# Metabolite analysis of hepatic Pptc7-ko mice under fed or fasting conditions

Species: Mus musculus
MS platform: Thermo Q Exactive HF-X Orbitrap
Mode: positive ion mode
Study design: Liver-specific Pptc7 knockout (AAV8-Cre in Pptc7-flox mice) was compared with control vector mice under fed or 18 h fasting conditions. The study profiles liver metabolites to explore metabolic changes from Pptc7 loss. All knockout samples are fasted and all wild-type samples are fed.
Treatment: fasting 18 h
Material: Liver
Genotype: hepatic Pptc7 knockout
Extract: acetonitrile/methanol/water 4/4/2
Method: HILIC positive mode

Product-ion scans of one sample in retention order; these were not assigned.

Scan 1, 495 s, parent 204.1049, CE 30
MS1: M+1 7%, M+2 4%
98.0967 (I=9)
204.1051 (I=1000)

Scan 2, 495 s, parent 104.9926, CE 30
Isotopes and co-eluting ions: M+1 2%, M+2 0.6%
60.0814 (I=621)
61.0848 (I=1000)
64.5528 (I=364)
73.6383 (I=335)
90.5610 (I=319)

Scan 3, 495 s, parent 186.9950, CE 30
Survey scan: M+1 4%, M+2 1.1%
104.9926 (I=1000)

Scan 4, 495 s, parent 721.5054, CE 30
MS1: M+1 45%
59.0611 (I=1000)

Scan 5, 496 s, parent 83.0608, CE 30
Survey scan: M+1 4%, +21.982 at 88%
55.0298 (I=6)
55.0549 (I=28)
56.0502 (I=34)
83.0609 (I=1000)

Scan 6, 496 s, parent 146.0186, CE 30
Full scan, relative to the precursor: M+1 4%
84.0810 (I=1000)
95.9331 (I=894)
95.9369 (I=835)

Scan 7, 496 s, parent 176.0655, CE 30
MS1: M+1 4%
85.0288 (I=8)
87.0446 (I=11)
117.0548 (I=78)
135.0026 (I=8)
176.0656 (I=1000)

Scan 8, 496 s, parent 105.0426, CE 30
50.9808 (I=332)
51.9184 (I=280)
60.0813 (I=597)
61.0847 (I=1000)

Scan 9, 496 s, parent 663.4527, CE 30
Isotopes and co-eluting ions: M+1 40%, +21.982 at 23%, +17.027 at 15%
383.1398 (I=80)
439.2026 (I=419)
495.2651 (I=1000)
551.3276 (I=143)

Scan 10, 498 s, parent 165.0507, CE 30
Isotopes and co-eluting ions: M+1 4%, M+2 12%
120.0810 (I=1000)
142.0348 (I=43)
143.0355 (I=182)

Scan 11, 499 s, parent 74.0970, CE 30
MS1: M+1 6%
56.0502 (I=30)
57.0342 (I=12)
57.0454 (I=26)
58.0658 (I=5)
74.0970 (I=1000)

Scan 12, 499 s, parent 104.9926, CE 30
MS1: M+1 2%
59.0692 (I=340)
60.0814 (I=804)
61.0848 (I=1000)
75.8922 (I=306)
94.9041 (I=336)

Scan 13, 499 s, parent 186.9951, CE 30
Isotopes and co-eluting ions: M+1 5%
104.9927 (I=1000)

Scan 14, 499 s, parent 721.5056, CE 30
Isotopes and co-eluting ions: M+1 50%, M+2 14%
59.0611 (I=1000)

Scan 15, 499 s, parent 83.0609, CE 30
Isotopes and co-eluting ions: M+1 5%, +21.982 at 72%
55.0549 (I=13)
56.0501 (I=38)
56.9024 (I=6)
59.0700 (I=6)
83.0609 (I=1000)

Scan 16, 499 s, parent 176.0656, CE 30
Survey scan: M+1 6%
87.0444 (I=5)
117.0548 (I=23)
176.0657 (I=1000)

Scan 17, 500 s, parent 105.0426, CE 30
58.9096 (I=201)
60.0814 (I=775)
61.0847 (I=1000)
93.0978 (I=230)

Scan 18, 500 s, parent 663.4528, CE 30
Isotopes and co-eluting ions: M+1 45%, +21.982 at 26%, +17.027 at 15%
383.1401 (I=81)
439.2028 (I=404)
495.2654 (I=1000)
551.3278 (I=139)

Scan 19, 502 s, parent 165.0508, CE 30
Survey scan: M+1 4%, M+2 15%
72.0814 (I=82)
120.0196 (I=57)
120.0810 (I=1000)
125.0248 (I=72)
142.0349 (I=70)
143.0356 (I=310)
161.0462 (I=52)
165.0508 (I=45)

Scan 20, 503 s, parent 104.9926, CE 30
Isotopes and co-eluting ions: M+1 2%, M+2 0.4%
60.0815 (I=679)
61.0847 (I=1000)
62.9972 (I=354)
66.9092 (I=359)
75.9194 (I=457)
78.0503 (I=395)
90.8584 (I=349)
97.1029 (I=412)

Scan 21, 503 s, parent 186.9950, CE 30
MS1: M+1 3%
104.9927 (I=1000)

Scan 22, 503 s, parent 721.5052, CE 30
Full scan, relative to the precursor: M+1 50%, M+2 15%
59.0611 (I=1000)

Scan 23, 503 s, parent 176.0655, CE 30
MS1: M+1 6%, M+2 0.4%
117.0548 (I=8)
176.0656 (I=1000)

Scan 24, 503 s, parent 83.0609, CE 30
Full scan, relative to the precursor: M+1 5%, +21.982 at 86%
55.0549 (I=30)
56.0502 (I=51)
67.8929 (I=10)
76.9949 (I=10)
78.9045 (I=10)
83.0609 (I=1000)

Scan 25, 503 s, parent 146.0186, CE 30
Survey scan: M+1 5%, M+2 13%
53.9913 (I=733)
63.0716 (I=812)
63.9945 (I=865)
71.0272 (I=965)
84.0811 (I=1000)

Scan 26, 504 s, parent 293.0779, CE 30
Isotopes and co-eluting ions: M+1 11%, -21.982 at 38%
128.9535 (I=93)
206.0694 (I=67)
229.0857 (I=46)
252.0515 (I=1000)
270.0620 (I=984)
293.0779 (I=817)

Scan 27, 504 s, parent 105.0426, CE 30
60.0813 (I=726)
61.0847 (I=1000)
77.9913 (I=359)
78.8846 (I=334)

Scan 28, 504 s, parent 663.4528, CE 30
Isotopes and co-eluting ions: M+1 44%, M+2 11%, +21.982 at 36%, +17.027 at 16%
383.1400 (I=81)
439.2027 (I=429)
495.2653 (I=1000)
551.3278 (I=145)

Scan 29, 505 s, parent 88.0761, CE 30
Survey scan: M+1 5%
59.0498 (I=604)
60.9458 (I=140)
88.0761 (I=1000)

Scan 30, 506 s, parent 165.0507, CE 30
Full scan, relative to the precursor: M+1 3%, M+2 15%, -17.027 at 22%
72.0813 (I=52)
120.0195 (I=73)
120.0809 (I=1000)
125.0247 (I=107)
137.1071 (I=43)
142.0348 (I=97)
143.0355 (I=407)
161.0461 (I=68)
165.0507 (I=61)

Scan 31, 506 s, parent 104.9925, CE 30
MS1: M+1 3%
60.8855 (I=393)
61.0847 (I=1000)
62.9001 (I=404)
65.0824 (I=384)
71.0670 (I=386)

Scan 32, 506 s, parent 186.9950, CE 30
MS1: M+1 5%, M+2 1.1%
104.9926 (I=1000)

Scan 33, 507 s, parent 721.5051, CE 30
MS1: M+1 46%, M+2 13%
59.0611 (I=1000)

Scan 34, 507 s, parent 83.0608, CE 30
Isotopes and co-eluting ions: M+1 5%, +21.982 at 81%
56.0501 (I=45)
67.9490 (I=6)
83.0609 (I=1000)

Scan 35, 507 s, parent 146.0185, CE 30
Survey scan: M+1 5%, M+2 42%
57.0167 (I=918)
69.0771 (I=1000)

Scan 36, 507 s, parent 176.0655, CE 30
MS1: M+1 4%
87.0444 (I=9)
117.0547 (I=47)
118.0862 (I=7)
135.0028 (I=11)
176.0656 (I=1000)

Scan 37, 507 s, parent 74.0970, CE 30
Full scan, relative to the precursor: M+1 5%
56.0501 (I=36)
57.0454 (I=176)
74.0970 (I=1000)

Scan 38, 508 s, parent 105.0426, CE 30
60.0814 (I=898)
61.0848 (I=1000)
65.9464 (I=378)
85.8865 (I=333)
88.9789 (I=300)

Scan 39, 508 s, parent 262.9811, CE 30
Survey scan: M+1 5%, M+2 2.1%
104.9926 (I=1000)

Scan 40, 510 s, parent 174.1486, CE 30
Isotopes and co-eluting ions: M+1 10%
130.1226 (I=12)
174.1488 (I=1000)

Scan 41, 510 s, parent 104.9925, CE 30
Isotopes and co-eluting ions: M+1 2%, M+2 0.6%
60.0813 (I=569)
61.0848 (I=1000)
94.8589 (I=397)

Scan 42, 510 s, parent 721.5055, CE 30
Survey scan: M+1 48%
59.0611 (I=1000)

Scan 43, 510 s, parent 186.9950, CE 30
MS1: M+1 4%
104.9926 (I=1000)

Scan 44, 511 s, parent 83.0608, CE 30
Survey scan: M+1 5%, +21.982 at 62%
51.0871 (I=10)
56.0501 (I=51)
67.4389 (I=12)
77.1169 (I=11)
83.0609 (I=1000)

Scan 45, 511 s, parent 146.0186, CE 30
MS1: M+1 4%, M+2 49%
55.0918 (I=225)
61.2668 (I=187)
65.3762 (I=189)
66.9296 (I=195)
71.6377 (I=196)
73.7758 (I=206)
103.3216 (I=189)
116.4642 (I=216)
117.3363 (I=218)
118.0652 (I=1000)

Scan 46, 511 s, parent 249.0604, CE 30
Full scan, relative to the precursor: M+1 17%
104.9925 (I=180)
117.9876 (I=27)
190.1338 (I=30)
206.1732 (I=9)
249.0606 (I=1000)

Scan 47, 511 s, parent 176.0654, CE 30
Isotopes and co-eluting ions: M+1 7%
117.0547 (I=29)
118.0862 (I=10)
176.0656 (I=1000)

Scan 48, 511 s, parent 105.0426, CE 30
57.0142 (I=288)
59.9729 (I=289)
60.0813 (I=763)
61.0846 (I=1000)

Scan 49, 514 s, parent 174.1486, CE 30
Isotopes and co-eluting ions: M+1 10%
130.1226 (I=13)
174.1487 (I=1000)

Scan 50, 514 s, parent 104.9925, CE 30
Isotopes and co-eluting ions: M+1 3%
60.0814 (I=980)
61.0847 (I=1000)
89.8866 (I=389)
93.1062 (I=401)

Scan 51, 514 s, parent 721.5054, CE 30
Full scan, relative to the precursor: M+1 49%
59.0611 (I=1000)

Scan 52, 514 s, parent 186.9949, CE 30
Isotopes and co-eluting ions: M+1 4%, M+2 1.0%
85.0289 (I=69)
104.9926 (I=1000)

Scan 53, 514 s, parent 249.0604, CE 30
104.9926 (I=362)
117.9874 (I=19)
151.1226 (I=97)
190.1335 (I=91)
206.1731 (I=26)
207.1237 (I=15)
249.0606 (I=1000)

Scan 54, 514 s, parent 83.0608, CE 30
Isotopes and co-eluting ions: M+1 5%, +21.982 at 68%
55.0297 (I=7)
56.0502 (I=51)
83.0609 (I=1000)

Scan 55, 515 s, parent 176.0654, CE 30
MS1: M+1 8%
117.0547 (I=12)
176.0657 (I=1000)

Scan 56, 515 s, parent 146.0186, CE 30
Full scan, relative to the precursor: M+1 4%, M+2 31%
69.0705 (I=672)
86.0653 (I=834)
118.0655 (I=1000)

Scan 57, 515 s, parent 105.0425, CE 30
60.0814 (I=833)
61.0848 (I=1000)

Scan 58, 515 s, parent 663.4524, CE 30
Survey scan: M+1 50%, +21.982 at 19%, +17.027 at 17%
383.1399 (I=77)
439.2026 (I=398)
495.2651 (I=1000)
551.3276 (I=146)

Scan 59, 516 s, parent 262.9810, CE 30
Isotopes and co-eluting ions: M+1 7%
104.9926 (I=1000)

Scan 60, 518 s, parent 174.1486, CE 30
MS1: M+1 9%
130.1227 (I=12)
174.1488 (I=1000)
